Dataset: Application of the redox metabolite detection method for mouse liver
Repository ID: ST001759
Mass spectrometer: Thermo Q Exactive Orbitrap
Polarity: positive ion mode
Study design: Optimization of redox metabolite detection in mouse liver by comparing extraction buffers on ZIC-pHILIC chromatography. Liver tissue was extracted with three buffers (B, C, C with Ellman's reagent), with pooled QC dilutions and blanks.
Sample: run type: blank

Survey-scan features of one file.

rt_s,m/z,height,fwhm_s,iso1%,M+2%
8,127.075,3.0e4,8,-,-
8,185.154,2.8e4,17,-,-
10,280.162,2.9e4,14,-,-
11,116.016,3.3e4,23,-,-
11,317.149,3.2e4,24,-,-
11,225.196,2.9e4,30,-,-
13,866.812,3.1e4,9,-,-
13,279.180,2.9e4,14,-,-
14,74.096,4.3e7,6,-,-
14,240.142,3.5e4,21,-,-
17,193.002,3.3e4,44,-,-
21,74.096,4.3e7,18,-,-
21,226.159,4.5e4,124,-,-
21,769.709,4.0e4,130,-,-
21,274.910,3.3e4,23,-,-
21,378.260,2.9e4,12,-,-
21,191.128,2.7e4,15,-,-
22,173.154,3.5e4,24,-,-
22,284.206,3.3e4,20,-,-
22,287.221,2.8e4,44,-,-
25,122.060,3.4e4,68,-,-
25,226.097,3.0e4,23,-,-
27,74.114,7.9e4,51,-,-
27,417.040,3.1e4,20,-,-
28,280.105,3.7e4,56,-,-
28,135.080,3.0e4,17,-,-
30,127.112,3.5e4,23,-,-
30,220.177,3.5e4,47,-,-
33,75.103,4.7e4,6,-,-
33,312.228,3.2e4,15,-,-
34,138.091,3.5e4,275,-,-
36,89.107,2.8e4,9,-,-
36,332.999,2.7e4,12,-,-
37,74.096,3.1e7,18,-,-
39,738.659,3.3e4,170,-,-
39,180.087,3.1e4,42,-,-
39,404.236,2.8e4,35,-,-
40,195.088,3.1e4,23,-,-
42,74.080,5.5e4,65,-,-
42,369.351,3.6e4,237,-,-
